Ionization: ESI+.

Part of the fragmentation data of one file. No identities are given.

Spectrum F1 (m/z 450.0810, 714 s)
strong (>30%): 365.099
medium (5-30%): 268.049

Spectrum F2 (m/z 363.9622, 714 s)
strong (>30%): 305.083 104.109
medium (5-30%): 184.073 155.010 124.996 98.989 98.979 89.057 86.095 71.074

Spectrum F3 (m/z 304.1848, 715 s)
strong (>30%): 111.117 69.071
medium (5-30%): 191.065 161.129 144.103 130.084 116.067 98.097 84.081
weak (<5%): 74.056

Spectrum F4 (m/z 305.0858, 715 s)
strong (>30%): 305.083 144.103 142.993 130.087 111.120 104.106 102.056 102.055 69.069 59.059

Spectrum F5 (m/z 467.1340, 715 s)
strong (>30%): 347.088 305.080 305.063 141.115 141.108
medium (5-30%): 197.147

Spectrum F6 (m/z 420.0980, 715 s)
strong (>30%): 280.092 221.019 112.086 104.106 95.059
medium (5-30%): 221.010 185.076 112.082 85.100 44.057

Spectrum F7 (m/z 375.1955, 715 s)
strong (>30%): 375.200 198.089 175.115 172.105 158.091 136.086 116.066 112.087 104.103 100.047

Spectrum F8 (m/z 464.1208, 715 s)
strong (>30%): 343.017 343.004 249.022 231.012
medium (5-30%): 375.050 345.041 341.015 127.038 97.026 73.047

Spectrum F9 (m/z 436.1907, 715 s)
strong (>30%): 238.116 190.097 154.101
medium (5-30%): 400.174 136.097 112.083 95.061 95.052 83.060 46.065

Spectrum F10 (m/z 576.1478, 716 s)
strong (>30%): 234.032
weak (<5%): 280.085

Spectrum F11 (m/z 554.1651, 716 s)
strong (>30%): 365.106
medium (5-30%): 367.129 212.048

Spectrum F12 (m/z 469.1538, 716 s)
strong (>30%): 280.092 221.020 104.105

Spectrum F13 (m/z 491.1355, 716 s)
strong (>30%): 280.087 221.014
medium (5-30%): 491.129 485.095 226.241 199.060 86.096

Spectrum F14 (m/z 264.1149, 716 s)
strong (>30%): 205.048 161.014 131.010 104.991 104.104
medium (5-30%): 237.119 187.134 78.981

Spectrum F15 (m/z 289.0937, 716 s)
strong (>30%): 221.008 201.964 131.938 123.054 104.104 83.060
medium (5-30%): 186.081 98.958 78.050 61.026

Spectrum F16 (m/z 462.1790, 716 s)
strong (>30%): 341.024 103.038
medium (5-30%): 429.075 247.082 147.065 145.050 85.028 73.045

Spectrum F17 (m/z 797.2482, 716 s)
strong (>30%): 280.091

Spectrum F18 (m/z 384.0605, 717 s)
strong (>30%): 324.993
medium (5-30%): 86.098

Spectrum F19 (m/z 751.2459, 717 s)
strong (>30%): 280.094
medium (5-30%): 365.103

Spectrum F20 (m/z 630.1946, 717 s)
strong (>30%): 630.185 571.134 571.108 280.094
medium (5-30%): 542.339 463.109 373.112 280.083 104.106

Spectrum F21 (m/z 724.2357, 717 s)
strong (>30%): 280.092
medium (5-30%): 365.100 221.017
weak (<5%): 382.085 381.079

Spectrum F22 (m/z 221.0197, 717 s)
strong (>30%): 133.067 84.045
medium (5-30%): 97.045 81.031

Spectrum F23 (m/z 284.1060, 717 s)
strong (>30%): 124.999 86.094
medium (5-30%): 266.096 207.025 184.077 166.065
weak (<5%): 104.107

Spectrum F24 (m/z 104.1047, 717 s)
strong (>30%): 60.080 58.064 45.032 44.049
medium (5-30%): 104.106 69.029 45.056 43.017

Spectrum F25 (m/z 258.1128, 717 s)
strong (>30%): 104.107
medium (5-30%): 184.073 125.000 86.097 60.081
weak (<5%): 166.063

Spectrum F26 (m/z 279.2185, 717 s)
strong (>30%): 149.023
medium (5-30%): 57.069

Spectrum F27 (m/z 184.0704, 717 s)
strong (>30%): 86.095 44.049
medium (5-30%): 124.997 111.070 98.985 95.060 83.004 58.065

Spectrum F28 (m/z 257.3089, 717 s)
strong (>30%): 124.999 104.107
medium (5-30%): 184.072 86.096
weak (<5%): 166.063 151.023 89.064

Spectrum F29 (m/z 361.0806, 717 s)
strong (>30%): 146.057 145.048 127.040 86.033 85.029
medium (5-30%): 128.039 98.031 97.029 91.039 61.030

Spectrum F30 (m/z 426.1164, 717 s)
strong (>30%): 367.031 349.026 306.072 247.008
medium (5-30%): 367.015 345.133 299.079 266.091 227.140 180.078

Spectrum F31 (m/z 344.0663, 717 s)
strong (>30%): 98.984
medium (5-30%): 327.075 174.988
weak (<5%): 89.059

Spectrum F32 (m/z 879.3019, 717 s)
strong (>30%): 537.193
medium (5-30%): 280.097
weak (<5%): 104.104

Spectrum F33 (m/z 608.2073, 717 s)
strong (>30%): 258.110
medium (5-30%): 608.214 454.212 266.094 248.069 240.098 104.106

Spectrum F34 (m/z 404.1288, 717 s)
strong (>30%): 368.111 284.104 266.094 250.130 86.094
medium (5-30%): 309.031 207.025 184.077 124.999 104.109

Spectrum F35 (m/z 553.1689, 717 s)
strong (>30%): 296.066
medium (5-30%): 236.994 104.107
weak (<5%): 356.068 258.103 210.021

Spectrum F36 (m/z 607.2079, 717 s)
strong (>30%): 258.108
medium (5-30%): 589.186 453.202 427.156 392.192 280.085 264.121 191.060 73.028

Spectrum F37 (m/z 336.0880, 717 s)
strong (>30%): 184.967 104.107 86.098
medium (5-30%): 244.044 202.978 125.002
weak (<5%): 60.081

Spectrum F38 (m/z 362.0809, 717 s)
strong (>30%): 344.069 285.003 86.097 85.028
medium (5-30%): 266.094 228.972 184.071 166.060 147.052 145.048

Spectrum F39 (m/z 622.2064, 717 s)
strong (>30%): 280.092
medium (5-30%): 104.107
weak (<5%): 221.019

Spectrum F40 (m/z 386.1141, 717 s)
strong (>30%): 368.108 309.040
medium (5-30%): 368.092 327.083 266.099 184.071 127.033 104.100 85.025 71.074

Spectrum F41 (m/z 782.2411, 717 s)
strong (>30%): 280.094

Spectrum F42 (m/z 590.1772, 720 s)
strong (>30%): 248.062
medium (5-30%): 188.997
weak (<5%): 280.087

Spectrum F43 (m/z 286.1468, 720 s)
strong (>30%): 209.087 141.017 129.100 123.012 115.091 112.080 84.038 70.065 60.057 43.016

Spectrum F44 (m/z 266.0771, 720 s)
strong (>30%): 188.989 123.076 98.059 87.044 86.097
medium (5-30%): 207.047 150.068 114.058 78.980 59.051

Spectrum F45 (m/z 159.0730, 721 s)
strong (>30%): 70.064
weak (<5%): 97.052 72.043

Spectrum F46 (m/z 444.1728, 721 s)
strong (>30%): 103.044 85.028
medium (5-30%): 282.115 264.107 223.069 162.071 145.045 120.063 109.021 81.035

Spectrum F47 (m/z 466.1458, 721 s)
strong (>30%): 466.148 406.136
medium (5-30%): 448.225 406.088 365.105 343.019 341.006 239.156 184.098 59.058

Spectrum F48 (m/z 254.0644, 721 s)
strong (>30%): 136.038
medium (5-30%): 164.036 108.035 104.106 44.996

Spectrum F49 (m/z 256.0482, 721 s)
strong (>30%): 196.024 150.021
medium (5-30%): 210.041 192.030 108.994 42.033

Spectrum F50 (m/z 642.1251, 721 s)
strong (>30%): 300.013

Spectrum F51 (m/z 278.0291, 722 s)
strong (>30%): 260.103 217.992 215.066 183.092 174.008 165.086 150.985 128.069 73.028

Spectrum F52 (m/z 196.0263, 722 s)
strong (>30%): 108.055 42.033
medium (5-30%): 154.905 137.098 82.990 68.049

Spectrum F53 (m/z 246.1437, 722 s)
strong (>30%): 136.065 129.095 123.085 114.091 111.056 101.106 86.095 72.043 70.066 59.068

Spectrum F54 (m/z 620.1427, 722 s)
strong (>30%): 278.032
medium (5-30%): 365.095 280.087

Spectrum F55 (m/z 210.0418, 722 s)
strong (>30%): 150.021 150.018 118.059 84.080 72.042 59.047 44.049 42.034
medium (5-30%): 98.963

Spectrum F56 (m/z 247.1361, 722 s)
strong (>30%): 136.065 84.046 70.067
medium (5-30%): 158.094 142.087 116.067 112.086 60.054 44.050 41.040

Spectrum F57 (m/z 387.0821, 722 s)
strong (>30%): 267.043 104.994 59.060
medium (5-30%): 265.057 199.120 150.052 141.115 119.009 114.045 45.032

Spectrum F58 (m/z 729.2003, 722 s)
strong (>30%): 489.114 387.088 267.047 207.023
medium (5-30%): 609.148 549.122 327.075 267.024 225.034 207.003

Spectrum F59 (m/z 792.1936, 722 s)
strong (>30%): 450.084 365.105
medium (5-30%): 448.065 387.089
weak (<5%): 774.350 706.254 636.349 574.973 346.104 147.002

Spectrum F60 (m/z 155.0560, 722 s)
strong (>30%): 85.074 56.048
medium (5-30%): 111.064 99.042 85.051 81.044 72.082 69.038 67.026 55.017

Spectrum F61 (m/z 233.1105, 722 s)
strong (>30%): 138.054 110.059 82.066
medium (5-30%): 156.058 152.071 138.049 128.069 110.068 87.043 59.061

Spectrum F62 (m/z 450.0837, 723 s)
strong (>30%): 365.111 365.095
medium (5-30%): 268.050 208.951 98.981
weak (<5%): 432.875 337.165 259.046 191.050 75.002

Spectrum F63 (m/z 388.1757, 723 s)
strong (>30%): 129.054 46.066
medium (5-30%): 111.048
weak (<5%): 365.108

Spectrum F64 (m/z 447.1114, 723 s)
strong (>30%): 267.049
medium (5-30%): 365.092 318.081 237.032 207.027 149.021 141.110 104.071 85.100 59.062

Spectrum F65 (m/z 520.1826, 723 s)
strong (>30%): 305.085 178.060 161.046 143.035
medium (5-30%): 365.100 163.060 145.050 127.040 97.029 85.030

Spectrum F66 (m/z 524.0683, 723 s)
strong (>30%): 365.101 181.956
medium (5-30%): 521.315 362.100 345.083 149.095

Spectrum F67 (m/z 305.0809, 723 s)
strong (>30%): 260.159 153.014 138.038 134.028 112.094 110.051 97.029 89.068 69.064 59.060

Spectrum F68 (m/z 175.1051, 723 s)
strong (>30%): 84.080
medium (5-30%): 115.058 70.066 67.054
weak (<5%): 56.050

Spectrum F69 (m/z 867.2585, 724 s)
strong (>30%): 525.144

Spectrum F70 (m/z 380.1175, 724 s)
strong (>30%): 363.068 339.404 305.073 290.186 218.059 210.943 176.074 137.103

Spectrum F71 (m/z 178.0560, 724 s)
strong (>30%): 161.064 149.031 120.065 98.058 88.025 85.066 68.048 45.034

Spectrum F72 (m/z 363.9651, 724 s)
strong (>30%): 346.085 275.081 202.043 185.037 177.999 145.039 127.039 115.036 85.024 69.031

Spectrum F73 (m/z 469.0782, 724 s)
strong (>30%): 469.082 267.045
medium (5-30%): 307.034 289.017 267.029 208.979 180.999 153.078 141.112 59.059

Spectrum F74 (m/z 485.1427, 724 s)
strong (>30%): 467.117 467.095 444.041 365.104 245.055 242.180 161.035
medium (5-30%): 274.025 150.071 115.047

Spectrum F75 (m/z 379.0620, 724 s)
strong (>30%): 346.360 178.073 159.120 145.051 104.102 70.063 59.059

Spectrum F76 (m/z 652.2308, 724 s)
strong (>30%): 325.110 275.075 229.071 163.060
medium (5-30%): 293.095 257.070 145.051 145.038 131.031 127.025

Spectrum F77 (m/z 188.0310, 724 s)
strong (>30%): 173.088 100.073 96.039 70.064 58.061 55.013
medium (5-30%): 131.076 116.046 106.025 86.055

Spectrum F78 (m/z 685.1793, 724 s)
strong (>30%): 685.180
medium (5-30%): 430.095 429.086 356.068 342.024 325.115 163.056
weak (<5%): 355.078 355.057 341.013

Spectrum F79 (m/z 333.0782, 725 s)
strong (>30%): 315.104 289.153 224.067 171.029 150.014 98.984 59.055
medium (5-30%): 211.079 123.054 96.987

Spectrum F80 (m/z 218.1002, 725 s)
strong (>30%): 158.081 140.068 84.079
medium (5-30%): 140.062 112.075 111.040 98.063 87.044 83.046 44.050

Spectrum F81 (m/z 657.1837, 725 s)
strong (>30%): 657.189
weak (<5%): 647.562 570.723 414.033 309.055

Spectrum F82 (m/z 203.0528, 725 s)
strong (>30%): 147.077 111.040 97.054 93.064 80.047 70.002 44.050

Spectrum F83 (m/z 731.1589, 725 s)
strong (>30%): 389.045
medium (5-30%): 731.155 610.139

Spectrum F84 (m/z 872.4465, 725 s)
strong (>30%): 872.455 657.164
medium (5-30%): 796.558 637.192 392.971

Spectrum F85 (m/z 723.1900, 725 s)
strong (>30%): 381.079
medium (5-30%): 483.105

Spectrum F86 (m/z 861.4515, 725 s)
strong (>30%): 852.951 848.434 803.930 802.416 784.839 690.293 519.013 275.177 240.177 240.135

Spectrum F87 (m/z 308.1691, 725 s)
strong (>30%): 290.159 248.138 246.127 230.135 186.110 123.039 113.057 111.070 104.998 76.016

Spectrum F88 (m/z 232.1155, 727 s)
strong (>30%): 168.106 87.044
medium (5-30%): 150.090 128.067 111.047 110.070 86.063 83.063 69.034 41.039

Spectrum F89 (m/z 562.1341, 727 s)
strong (>30%): 220.019
medium (5-30%): 202.014 104.991

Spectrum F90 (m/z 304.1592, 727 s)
strong (>30%): 175.118 158.090 111.115 70.068 69.072 60.056
medium (5-30%): 116.071 112.088 60.043 55.053

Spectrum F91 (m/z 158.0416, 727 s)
strong (>30%): 110.073 93.045 88.040 83.061
medium (5-30%): 112.076 99.009 84.080 70.028 60.043 43.018

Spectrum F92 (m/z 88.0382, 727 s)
strong (>30%): 42.032

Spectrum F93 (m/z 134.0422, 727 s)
strong (>30%): 74.023
medium (5-30%): 116.053 77.034 70.028 64.924 43.017

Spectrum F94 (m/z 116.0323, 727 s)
strong (>30%): 70.064

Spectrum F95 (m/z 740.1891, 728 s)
strong (>30%): 525.138
medium (5-30%): 238.047
weak (<5%): 551.501 466.554 398.061 176.996

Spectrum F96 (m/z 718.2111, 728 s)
strong (>30%): 673.164 216.060 62.062
medium (5-30%): 682.308 602.130 528.041 444.124 238.037

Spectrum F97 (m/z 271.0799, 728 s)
strong (>30%): 215.187 193.027 175.076 150.054 150.047 122.993 111.123 93.064

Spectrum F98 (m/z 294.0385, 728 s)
strong (>30%): 176.961 158.948 157.050 44.046
medium (5-30%): 170.098 143.035 130.047 125.065 110.056 74.008

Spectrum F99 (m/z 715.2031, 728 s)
strong (>30%): 715.202
weak (<5%): 712.945 670.182 641.550 553.159 553.146 498.076

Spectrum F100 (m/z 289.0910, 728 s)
strong (>30%): 227.044 168.028 156.035 142.041 125.982 83.047 70.070
